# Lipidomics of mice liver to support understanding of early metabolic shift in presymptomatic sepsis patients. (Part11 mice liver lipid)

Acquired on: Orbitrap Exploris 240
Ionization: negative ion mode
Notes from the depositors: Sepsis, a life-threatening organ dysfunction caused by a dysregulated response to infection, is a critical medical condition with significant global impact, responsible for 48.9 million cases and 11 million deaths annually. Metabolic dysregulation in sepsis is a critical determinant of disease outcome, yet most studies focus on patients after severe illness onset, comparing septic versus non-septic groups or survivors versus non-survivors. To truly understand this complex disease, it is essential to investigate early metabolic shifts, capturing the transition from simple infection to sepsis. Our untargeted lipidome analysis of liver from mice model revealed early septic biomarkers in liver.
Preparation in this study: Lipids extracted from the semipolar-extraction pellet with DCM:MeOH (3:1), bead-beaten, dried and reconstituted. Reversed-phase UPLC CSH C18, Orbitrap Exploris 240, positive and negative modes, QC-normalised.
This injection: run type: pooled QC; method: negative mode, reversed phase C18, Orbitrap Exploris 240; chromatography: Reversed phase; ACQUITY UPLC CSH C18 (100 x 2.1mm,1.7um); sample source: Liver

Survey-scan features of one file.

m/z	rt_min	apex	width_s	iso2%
1241.236	14.27	1.8e5	5	-
1325.204	14.27	1.8e5	10	-
1366.196	14.27	1.7e5	6	-
803.105	14.28	3.3e5	9	53
1144.207	14.28	2.8e5	4	64
1326.192	14.28	2.7e5	5	76
1379.236	14.29	1.5e5	9	-
1481.144	14.29	1.4e5	9	-
1185.326	14.30	1.8e5	3	96
1283.098	14.30	1.6e5	8	-
1270.179	14.30	1.5e5	3	-
1484.141	14.31	1.8e5	10	-
1276.216	14.31	1.6e5	5	103
1307.276	14.34	4.1e5	5	-
1375.252	14.35	1.6e5	12	-
1422.179	14.36	6.4e5	8	90
1347.160	14.36	3.8e5	12	-
1372.165	14.36	3.6e5	25	-
1343.162	14.36	3.2e5	8	-
1483.143	14.36	1.9e5	10	-
341.049	14.36	1.6e5	7	-
806.596	14.37	7.0e5	4	22
1421.177	14.37	4.5e5	10	-
762.576	14.37	2.8e5	4	-
1330.211	14.37	2.7e5	3	88
493.242	14.37	2.1e5	7	-
299.002	14.37	2.1e5	6	-
781.507	14.37	2.0e5	4	-
1304.223	14.37	1.9e5	5	-
256.955	14.37	1.8e5	10	-
210.950	14.37	1.8e5	11	-
1384.277	14.37	1.8e5	7	85
791.536	14.37	1.4e5	3	-
1454.260	14.38	1.5e5	5	-
1496.177	14.38	1.5e5	9	-
771.479	14.38	1.5e5	4	-
734.591	14.39	5.1e5	4	-
679.581	14.39	4.6e5	4	-
856.688	14.39	4.1e5	4	19
1344.162	14.39	3.6e5	12	-
1348.158	14.39	2.5e5	12	-
1366.172	14.39	2.4e5	5	-
1306.207	14.39	2.3e5	6	-
780.581	14.39	1.8e5	3	-
1281.282	14.39	1.6e5	14	-
1345.161	14.40	4.9e5	14	-
1425.171	14.40	4.7e5	8	-
1373.163	14.40	2.8e5	11	33
1305.223	14.40	2.1e5	7	-
1302.244	14.41	3.6e5	6	71
1223.226	14.41	2.4e5	5	-
1187.252	14.42	1.3e6	5	-
1225.226	14.42	4.1e5	5	57
1301.244	14.42	2.7e5	6	-
1457.204	14.43	6.7e5	26	-
1192.238	14.43	6.2e5	4	-
1253.214	14.43	5.6e5	14	-
875.144	14.43	4.4e5	3	-
514.893	14.43	4.2e5	73	-
894.156	14.43	2.1e5	5	-
356.924	14.43	1.7e5	5	-
996.078	14.43	1.5e5	6	-
1235.257	14.44	1.3e6	5	45
1408.322	14.44	1.2e6	3	-
1099.273	14.44	1.2e6	3	-
242.943	14.44	1.1e6	82	-
1233.257	14.44	9.6e5	5	-
1421.345	14.44	8.7e5	4	-
310.931	14.44	7.1e5	91	-
1367.154	14.44	7.1e5	31	-
299.044	14.44	5.4e5	3	-
1298.219	14.44	4.4e5	11	-
203.074	14.44	4.1e5	3	-
1429.328	14.44	2.9e5	4	-
952.236	14.44	2.7e5	5	-
650.868	14.44	2.6e5	10	-
1264.140	14.44	2.5e5	7	-
1279.280	14.44	2.3e5	7	-
339.200	14.44	2.1e5	16	-
248.900	14.44	2.1e5	4	-
1486.228	14.44	2.0e5	6	-
1266.140	14.44	2.0e5	5	-
349.342	14.44	2.0e5	3	-
1451.263	14.44	1.9e5	9	-
227.493	14.44	1.8e5	5	-
510.882	14.44	1.7e5	5	-
1443.238	14.44	1.7e5	13	-
1475.210	14.44	1.6e5	6	-
1263.140	14.44	1.6e5	6	-
640.839	14.44	1.6e5	27	-
1191.103	14.44	1.5e5	3	-
1100.273	14.46	1.4e6	3	49
1293.226	14.46	1.2e6	11	-
965.194	14.46	9.3e5	5	73
378.918	14.46	8.8e5	42	-
298.047	14.46	7.4e5	3	-
203.087	14.46	7.2e5	4	-
1173.288	14.46	6.3e5	3	95
1025.250	14.46	4.3e5	3	98
877.215	14.46	4.3e5	3	59
1398.573	14.46	4.1e5	3	-
452.923	14.46	3.6e5	8	-
226.966	14.46	3.4e5	6	-
803.198	14.46	3.3e5	5	-
362.941	14.46	2.6e5	18	-
1359.188	14.46	2.5e5	5	-
201.071	14.46	2.4e5	4	-
951.232	14.46	2.3e5	4	-
424.911	14.46	2.0e5	6	-
259.934	14.46	1.6e5	26	-
536.884	14.46	1.5e5	6	-
1432.321	14.46	1.5e5	3	-
462.879	14.46	1.4e5	6	-
1342.264	14.47	3.5e5	6	-
504.864	14.47	1.8e5	8	-
436.877	14.47	1.7e5	56	-
1476.213	14.48	2.5e5	7	88
300.902	14.48	1.8e5	75	-
1240.143	14.48	1.6e5	8	-
1487.229	14.49	1.5e5	3	-
1485.232	14.50	1.4e5	4	-
1361.209	14.53	5.6e5	12	-
1285.194	14.54	7.9e5	10	63
1283.194	14.54	5.0e5	10	-
1306.204	14.54	2.6e5	9	-
493.242	14.54	1.9e5	9	-
341.049	14.54	1.5e5	8	-
694.635	14.55	7.4e5	4	16
1426.167	14.55	1.9e5	6	-
210.950	14.55	1.9e5	10	-
711.625	14.55	1.5e5	3	-
1313.195	14.56	3.9e5	29	-
684.607	14.56	2.6e5	4	44
1452.263	14.56	2.0e5	15	-
1376.246	14.56	1.9e5	10	54
1454.259	14.56	1.7e5	10	-
1254.216	14.57	2.2e5	23	-
1233.257	14.58	1.4e6	5	-
1331.306	14.58	1.2e6	5	-
668.620	14.58	2.1e5	4	-
1026.162	14.60	4.3e5	10	68
1381.301	14.60	2.9e5	3	-
1116.213	14.60	2.7e5	8	-
1259.343	14.60	1.5e5	3	102
1099.201	14.61	7.6e5	9	-
1097.202	14.61	7.1e5	8	-
1301.244	14.61	3.4e5	6	-
1223.228	14.61	3.1e5	6	-
1101.199	14.61	3.1e5	8	-
1342.194	14.61	1.5e5	4	103
1303.241	14.62	3.9e5	7	48
1246.236	14.62	1.8e5	3	-
706.636	14.62	1.7e5	4	-
697.610	14.64	2.3e5	5	-
670.591	14.65	3.9e5	4	46
593.122	14.65	1.4e5	29	-
598.854	14.66	1.6e5	5	-
1251.307	14.66	1.6e5	3	-
240.059	14.67	1.3e6	4	-
241.056	14.67	9.3e5	3	-
1482.344	14.67	8.1e5	4	-
387.097	14.67	6.2e5	3	21
298.047	14.67	6.0e5	4	-
1470.611	14.67	3.6e5	3	-
299.043	14.67	3.3e5	3	-
1248.307	14.67	3.1e5	5	-
877.215	14.67	3.1e5	4	55
1100.274	14.67	2.8e5	3	95
1495.358	14.67	2.7e5	4	-
1099.273	14.67	2.6e5	4	-
952.235	14.67	2.5e5	4	44
1470.563	14.67	2.5e5	3	-
951.234	14.67	2.4e5	4	-
1247.307	14.67	2.2e5	4	-
201.071	14.67	2.1e5	5	-
254.917	14.67	2.0e5	7	-
1473.122	14.67	1.9e5	5	-
232.915	14.67	1.7e5	58	-
1343.261	14.67	1.7e5	8	-
1173.290	14.68	8.9e5	3	108
446.905	14.68	5.0e5	68	-
203.087	14.68	4.2e5	5	-
1238.145	14.68	2.5e5	4	-
1235.150	14.68	2.5e5	5	-
203.074	14.68	2.0e5	5	-
572.852	14.68	1.8e5	29	-
1026.253	14.68	1.6e5	3	-
1379.229	14.68	1.5e5	36	-
744.140	14.69	8.8e5	6	-
1312.192	14.69	4.6e5	8	-
789.144	14.69	1.4e5	5	-
743.139	14.70	1.1e6	6	-
745.137	14.70	6.8e5	6	27
1377.245	14.74	1.7e5	5	-
1288.281	14.74	1.6e5	3	75
1373.245	14.74	1.5e5	6	-
1454.259	14.75	1.7e5	7	-
1433.212	14.75	1.4e5	7	-
493.242	14.76	2.0e5	7	-
210.950	14.76	1.7e5	7	-
